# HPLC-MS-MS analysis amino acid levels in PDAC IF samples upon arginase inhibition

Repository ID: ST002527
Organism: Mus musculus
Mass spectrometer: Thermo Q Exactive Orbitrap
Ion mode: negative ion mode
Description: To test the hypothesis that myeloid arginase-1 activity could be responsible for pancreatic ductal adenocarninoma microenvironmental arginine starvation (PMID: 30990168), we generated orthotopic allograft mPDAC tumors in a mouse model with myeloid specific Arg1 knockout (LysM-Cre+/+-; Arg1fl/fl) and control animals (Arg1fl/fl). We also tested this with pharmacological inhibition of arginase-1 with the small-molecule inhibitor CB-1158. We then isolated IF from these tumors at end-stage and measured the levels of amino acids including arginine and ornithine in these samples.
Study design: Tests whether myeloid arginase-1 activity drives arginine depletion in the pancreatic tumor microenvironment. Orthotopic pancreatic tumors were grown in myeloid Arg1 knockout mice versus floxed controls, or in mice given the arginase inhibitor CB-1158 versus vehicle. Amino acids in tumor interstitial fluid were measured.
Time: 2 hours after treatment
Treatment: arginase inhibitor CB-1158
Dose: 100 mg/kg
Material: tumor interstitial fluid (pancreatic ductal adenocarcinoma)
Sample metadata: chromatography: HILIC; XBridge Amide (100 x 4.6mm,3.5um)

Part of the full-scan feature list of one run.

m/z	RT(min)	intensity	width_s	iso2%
222.0983	8.36	3.9e4	13	-
73.0126	8.36	3.8e4	7	-
170.0435	8.39	3.9e5	13	-
309.0465	8.39	3.7e5	11	-
123.9021	8.39	3.0e5	22	-
186.0175	8.39	2.4e5	14	-
89.0474	8.39	2.2e5	30	-
132.0667	8.39	1.8e5	32	-
117.2823	8.39	1.7e5	9	-
199.0225	8.39	1.4e5	9	-
257.0278	8.39	1.3e5	7	-
174.0499	8.39	1.2e5	14	-
89.0368	8.39	1.1e5	9	-
117.6110	8.39	1.1e5	9	-
116.4321	8.39	1.0e5	9	-
167.8777	8.39	8.0e4	36	-
121.0327	8.39	7.6e4	9	-
278.1245	8.39	6.3e4	6	-
212.0541	8.39	6.2e4	9	-
310.1256	8.39	4.7e4	14	-
195.1255	8.39	3.3e4	9	-
188.0162	8.39	3.1e4	10	-
86.0252	8.39	2.4e4	7	-
134.8947	8.41	7.9e5	6	-
89.1129	8.41	3.4e5	6	-
136.8918	8.41	2.5e5	6	-
88.1275	8.41	1.8e5	6	-
116.7572	8.41	1.7e5	10	-
126.0030	8.41	1.6e5	6	-
291.0360	8.41	1.4e5	9	-
196.0745	8.41	1.4e5	13	-
203.9947	8.41	1.2e5	13	-
365.1362	8.41	1.1e5	11	-
88.0189	8.41	9.9e4	14	-
63.9624	8.41	9.9e4	12	-
135.8949	8.41	9.5e4	12	-
206.1033	8.41	8.9e4	13	-
87.9533	8.41	8.1e4	7	-
184.0284	8.41	7.5e4	11	-
89.1997	8.41	5.5e4	14	-
88.0361	8.41	5.2e4	16	-
117.0228	8.44	8.6e5	11	6
146.0823	8.44	6.0e5	13	-
117.0532	8.44	4.5e5	11	-
117.0250	8.44	3.7e5	11	-
116.9840	8.44	3.4e5	7	-
117.0638	8.44	3.3e5	11	-
117.0046	8.44	2.9e5	10	-
117.0262	8.44	2.4e5	11	-
117.0324	8.44	1.8e5	10	-
188.0205	8.44	1.7e5	16	-
91.0442	8.44	1.1e5	16	-
205.9910	8.44	5.4e4	16	-
270.0708	8.44	5.1e4	6	-
86.0000	8.44	3.9e4	17	-
228.0392	8.46	4.1e5	13	-
117.0055	8.46	2.4e5	9	-
291.1676	8.46	2.3e5	9	-
89.0550	8.46	1.9e5	29	-
89.0372	8.46	1.7e5	10	-
125.0012	8.46	1.3e5	17	-
174.0507	8.46	1.1e5	6	-
66.0178	8.46	8.1e4	58	-
62.0214	8.46	6.8e4	65	-
116.0256	8.46	6.2e4	53	-
306.0468	8.46	6.0e4	10	-
257.0659	8.46	5.2e4	7	-
286.0446	8.46	4.2e4	9	-
198.0718	8.46	3.7e4	9	-
226.0502	8.46	3.5e4	10	-
162.0773	8.46	3.2e4	29	-
212.0653	8.48	5.2e5	11	-
261.1316	8.48	3.1e5	8	-
283.1135	8.48	2.5e5	8	-
117.0653	8.48	2.4e5	13	-
299.0877	8.48	1.8e5	8	-
123.0562	8.48	1.4e5	6	-
168.0361	8.48	1.0e5	8	-
297.1085	8.48	7.9e4	10	-
241.0919	8.48	5.5e4	7	-
249.1454	8.48	5.3e4	10	-
198.0496	8.48	5.1e4	13	-
288.0511	8.48	4.6e4	8	-
392.2017	8.48	4.6e4	6	-
166.0389	8.51	2.8e5	11	-
118.0461	8.51	1.6e5	6	-
88.0630	8.51	1.4e5	11	-
88.0113	8.51	1.2e5	10	-
287.0761	8.51	1.2e5	7	-
249.1205	8.51	1.1e5	7	-
271.1024	8.51	9.9e4	8	-
292.0866	8.51	7.6e4	6	-
253.0567	8.51	5.3e4	10	-
261.0730	8.51	4.9e4	11	-
224.0857	8.51	3.9e4	14	-
75.0089	8.53	8.2e5	35	-
298.1145	8.53	2.9e5	8	-
303.1251	8.53	1.9e5	8	-
131.0594	8.53	1.3e5	11	-
114.0196	8.53	1.2e5	11	-
98.9667	8.53	1.1e5	11	-
243.0623	8.53	6.9e4	10	-
276.1131	8.53	6.2e4	7	-
254.1308	8.53	5.4e4	7	-
176.0096	8.53	5.4e4	7	-
138.0197	8.53	4.9e4	36	-
61.0202	8.53	4.8e4	10	-
175.0014	8.53	4.3e4	11	-
158.9393	8.53	4.0e4	13	-
238.9937	8.53	3.0e4	7	-
61.9883	8.55	9.1e5	19	-
122.0643	8.55	2.1e5	11	-
200.0540	8.55	2.0e5	11	-
264.1014	8.55	1.7e5	7	-
88.9952	8.55	1.7e5	13	-
216.0279	8.55	1.6e5	11	-
310.0783	8.55	1.5e5	10	-
259.0910	8.55	1.5e5	7	-
315.0886	8.55	1.3e5	9	-
221.0385	8.55	1.2e5	11	-
117.0557	8.55	1.2e5	43	-
119.0480	8.55	1.1e5	10	-
253.0500	8.55	1.0e5	13	-
297.0779	8.55	8.6e4	7	-
269.1118	8.55	7.8e4	6	-
138.9707	8.55	5.5e4	9	-
166.0884	8.55	5.3e4	7	-
219.0496	8.55	5.0e4	8	-
148.0616	8.55	4.6e4	34	-
280.0755	8.55	4.3e4	9	-
126.0562	8.55	3.9e4	10	-
121.0548	8.55	3.5e4	6	-
144.0304	8.55	3.2e4	9	-
122.0581	8.58	8.9e5	10	-
387.1654	8.58	6.0e5	9	-
72.0092	8.58	4.0e5	10	-
177.0406	8.58	2.5e5	13	-
75.0130	8.58	2.3e5	10	-
205.0645	8.58	1.5e5	11	-
256.0858	8.58	9.8e4	7	-
261.0963	8.58	9.6e4	7	-
345.1437	8.58	9.0e4	9	-
214.0390	8.58	8.3e4	9	-
171.0776	8.58	6.9e4	27	-
288.1201	8.58	5.3e4	6	-
190.0360	8.58	4.8e4	8	-
86.0253	8.58	4.3e4	9	-
205.0717	8.58	3.9e4	10	-
227.0046	8.58	3.3e4	19	-
375.1543	8.60	5.4e5	10	-
380.1648	8.60	4.7e5	9	-
346.1277	8.60	2.4e5	13	-
131.0462	8.60	2.0e5	10	-
166.0147	8.60	7.3e4	13	-
189.0880	8.60	6.6e4	10	-
159.0302	8.60	6.1e4	9	-
152.0024	8.60	5.0e4	7	-
90.0305	8.60	4.5e4	7	-
180.0417	8.60	4.1e4	40	-
242.0613	8.60	3.8e4	6	-
175.0247	8.60	3.1e4	11	-
170.0526	8.63	8.5e5	13	-
116.0466	8.63	8.1e5	12	-
164.0387	8.63	2.4e5	9	-
160.0252	8.63	1.7e5	9	-
123.0982	8.63	7.1e4	13	-
227.2016	8.63	6.5e4	42	-
172.0483	8.63	6.1e4	7	-
229.0827	8.63	4.6e4	13	-
151.0401	8.63	3.3e4	9	-
398.1204	8.65	1.9e5	11	-
373.1502	8.65	1.2e5	7	-
299.1014	8.65	1.1e5	14	-
113.0550	8.65	8.6e4	33	-
319.0911	8.65	6.2e4	7	-
60.0199	8.65	5.5e4	27	-
79.0313	8.65	4.5e4	12	-
165.0357	8.65	2.9e4	6	-
331.1278	8.67	3.7e5	9	-
414.0942	8.67	3.1e5	13	-
132.9741	8.67	2.8e5	6	-
133.0307	8.67	2.2e5	9	-
88.9943	8.67	1.5e5	10	-
156.9124	8.67	1.3e5	108	-
145.9999	8.67	1.1e5	12	-
425.1309	8.67	7.3e4	6	-
334.1314	8.67	6.1e4	6	-
119.0728	8.67	5.4e4	55	-
168.0431	8.67	4.1e4	7	-
324.0939	8.70	6.8e5	12	-
132.9588	8.70	3.3e5	9	-
133.0069	8.70	3.1e5	13	-
145.9819	8.70	1.7e5	12	-
133.0020	8.70	1.5e5	10	-
311.0933	8.70	8.9e4	19	-
146.0320	8.70	7.8e4	9	-
337.0591	8.70	7.1e4	6	-
239.0342	8.70	6.3e4	7	-
91.0506	8.70	5.5e4	56	-
390.1172	8.70	5.0e4	7	-
92.0256	8.70	4.1e4	16	-
133.0211	8.72	5.0e5	12	-
402.1653	8.72	4.8e5	7	-
72.9932	8.72	4.2e5	7	-
168.0279	8.72	3.5e5	12	-
315.0812	8.72	3.0e5	9	-
409.1630	8.72	2.7e5	7	-
228.0489	8.72	2.5e5	12	-
275.0214	8.72	2.1e5	7	-
441.1049	8.72	1.9e5	10	-
133.0036	8.72	1.6e5	13	-
133.0242	8.72	1.6e5	10	-
156.0278	8.72	1.4e5	14	-
146.0248	8.72	1.4e5	13	-
204.0045	8.72	6.6e4	9	-
125.0010	8.72	6.5e4	13	-
169.8774	8.72	5.9e4	35	-
121.0316	8.72	4.3e4	14	-
146.0203	8.72	4.3e4	7	-
157.1234	8.72	3.7e4	38	-
134.0492	8.74	4.7e5	10	-
133.0555	8.74	3.9e5	12	-
133.0687	8.74	3.9e5	10	-
146.0537	8.74	3.2e5	12	-
146.0932	8.74	2.8e5	10	-
146.1086	8.74	2.7e5	7	-
146.0376	8.74	2.7e5	13	-
132.9969	8.74	2.5e5	13	-
145.0545	8.74	1.9e5	12	-
128.0303	8.74	1.8e5	9	-
146.0554	8.74	1.7e5	10	-
146.0270	8.74	1.6e5	9	-
132.6967	8.74	1.5e5	12	-
89.0545	8.74	1.5e5	17	-
293.0990	8.74	1.5e5	9	-
128.0402	8.74	1.5e5	14	-
146.0572	8.74	1.3e5	7	-
236.9881	8.74	9.0e4	7	-
314.0971	8.74	8.8e4	7	-
244.0141	8.74	7.1e4	10	-
259.0337	8.74	6.4e4	10	-
128.0872	8.74	6.1e4	10	-
137.0276	8.74	4.9e4	16	-
100.0404	8.74	4.8e4	53	-
222.1109	8.74	4.0e4	9	-
186.1135	8.74	3.8e4	13	-
147.0432	8.77	5.8e5	10	-
107.0665	8.77	1.9e5	12	-
89.0343	8.77	1.4e5	36	-
143.0718	8.77	1.4e5	65	-
75.0219	8.77	8.5e4	14	-
195.0874	8.77	7.7e4	46	-
321.0956	8.77	6.8e4	7	-
72.0172	8.77	3.9e4	12	-
78.9589	8.77	3.5e4	12	-
151.0563	8.79	5.0e5	12	-
72.9932	8.79	4.7e5	4	-
89.0275	8.79	4.4e5	27	-
369.0112	8.79	3.9e5	9	-
337.0690	8.79	2.4e5	9	-
132.3013	8.79	1.8e5	6	-
219.9784	8.79	1.8e5	12	-
133.3325	8.79	1.5e5	13	-
353.0372	8.79	1.3e5	7	-
266.0048	8.79	1.3e5	12	-
82.0302	8.79	1.1e5	20	-
190.0157	8.79	1.0e5	9	-
221.9758	8.79	9.8e4	10	-
146.4122	8.79	9.3e4	12	-
97.0406	8.79	6.7e4	20	-
129.0324	8.79	6.3e4	9	-
297.2436	8.79	6.1e4	20	-
89.4172	8.79	5.7e4	9	-
375.0255	8.79	4.7e4	7	-
96.0092	8.79	3.1e4	16	-
172.0019	8.82	5.1e5	20	-
193.0354	8.82	4.9e5	10	-
368.0274	8.82	3.0e5	7	-
291.1313	8.82	1.9e5	7	-
399.0580	8.82	1.7e5	7	-
122.0249	8.82	1.2e5	110	-
406.9676	8.82	1.1e5	6	-
257.9345	8.82	1.1e5	10	-
318.0236	8.82	8.0e4	9	-
181.0387	8.82	6.9e4	9	-
125.0357	8.84	5.3e5	10	-
146.0587	8.84	3.1e5	10	-
317.0396	8.84	2.5e5	9	-
250.0366	8.84	1.2e5	13	-
192.1045	8.84	9.2e4	6	-
84.0459	8.84	8.5e4	7	-
220.9916	8.84	4.8e4	12	-
162.0701	8.86	5.7e5	9	-
329.0872	8.86	4.8e5	9	-
283.0967	8.86	3.2e5	6	-
316.0554	8.86	2.6e5	7	-
162.0764	8.86	2.4e5	7	-
379.9563	8.86	1.5e5	10	-
398.0745	8.86	1.1e5	9	-
175.0057	8.86	1.1e5	19	-
354.9954	8.86	1.0e5	7	-
258.0496	8.86	9.9e4	10	-
287.9925	8.86	7.6e4	13	-
427.0641	8.86	7.6e4	6	-
140.0119	8.86	7.6e4	7	-
190.0360	8.86	4.7e4	6	-
280.2362	8.86	4.6e4	23	-
341.0163	8.89	3.7e5	10	-
288.0605	8.89	3.2e5	6	-
292.0674	8.89	2.8e5	6	-
227.0649	8.89	2.4e5	13	-
221.0308	8.89	1.8e5	6	-
438.9934	8.89	1.7e5	12	-
136.0374	8.89	1.5e5	10	-
354.0115	8.89	1.5e5	7	-
89.0285	8.89	1.4e5	24	-
233.0302	8.89	1.2e5	10	-
273.0492	8.89	1.1e5	7	-
155.0595	8.89	9.5e4	12	-
385.0423	8.89	7.6e4	7	-
120.0166	8.89	7.0e4	9	-
123.0201	8.89	5.5e4	16	-
110.9853	8.89	5.5e4	16	-
269.2123	8.89	4.6e4	42	-
301.0675	8.89	4.4e4	10	-
78.9581	8.89	2.8e4	17	-
312.0258	8.91	7.3e5	10	9
268.1474	8.91	6.0e5	13	-
230.0072	8.91	5.6e5	10	-
198.0176	8.91	2.4e5	10	-
114.0197	8.91	2.1e5	13	-
251.0408	8.91	1.4e5	9	-
216.0280	8.91	1.3e5	12	-
267.1511	8.91	1.3e5	13	-
363.1306	8.91	1.3e5	7	-
107.0391	8.91	1.1e5	13	-
235.0179	8.91	1.1e5	13	-
180.0378	8.91	5.4e4	9	-
232.0053	8.91	4.6e4	10	-
165.0227	8.91	4.5e4	6	-
89.0277	8.94	3.6e5	16	-
272.9734	8.94	3.2e5	10	-
410.0034	8.94	2.5e5	9	-
265.0749	8.94	2.2e5	14	-
388.0547	8.94	1.4e5	7	-
350.0989	8.94	1.3e5	7	-
370.9509	8.94	1.3e5	7	-
295.9945	8.94	1.1e5	12	-
89.0294	8.94	1.1e5	9	-
247.0340	8.94	1.0e5	9	-
367.9388	8.94	8.2e4	12	-
253.9475	8.94	6.2e4	12	-
148.0616	8.94	6.2e4	12	-
75.0130	8.94	5.5e4	10	-
274.9716	8.94	5.0e4	9	-
132.0714	8.94	4.7e4	10	-
205.0162	8.94	4.3e4	7	-
156.9831	8.96	6.1e5	20	-
154.0579	8.96	4.3e5	13	-
346.0562	8.96	4.3e5	13	-
365.9408	8.96	3.7e5	10	-
172.9579	8.96	3.5e5	9	-
253.0377	8.96	2.9e5	6	-
181.0719	8.96	2.8e5	10	-
215.0820	8.96	2.6e5	6	-
113.0357	8.96	2.4e5	13	-
157.0458	8.96	2.1e5	20	-
156.9676	8.96	1.7e5	9	-
326.1110	8.96	1.5e5	12	-
92.9280	8.96	1.5e5	10	-
135.0308	8.96	1.5e5	18	-
169.9861	8.96	1.5e5	10	-
162.9573	8.96	1.4e5	6	-
89.0026	8.96	1.4e5	4	-
255.0349	8.96	1.4e5	4	-
243.9186	8.96	1.2e5	9	-
217.0117	8.96	1.2e5	7	-
188.9996	8.96	1.2e5	14	-
177.9679	8.96	1.1e5	7	-
351.0153	8.96	1.1e5	7	-
359.2182	8.96	1.1e5	9	-
118.9308	8.96	9.9e4	13	-
258.0382	8.96	8.9e4	9	-
181.9749	8.96	8.8e4	7	-
221.0385	8.96	8.7e4	9	-
95.0251	8.96	8.4e4	10	-
307.0933	8.96	7.3e4	9	-
287.9812	8.96	6.5e4	6	-
235.0814	8.96	6.1e4	7	-
232.0231	8.96	5.8e4	7	-
125.0012	8.96	5.6e4	9	-
126.0562	8.96	4.7e4	20	-
448.9922	8.96	4.5e4	7	-
175.0363	8.96	4.3e4	7	-
226.0123	8.96	4.2e4	14	-
131.0827	8.99	7.0e5	11	-
178.1020	8.99	6.4e5	11	-
229.0232	8.99	5.8e5	13	-
135.0961	8.99	3.2e5	11	-
180.1026	8.99	2.7e5	11	-
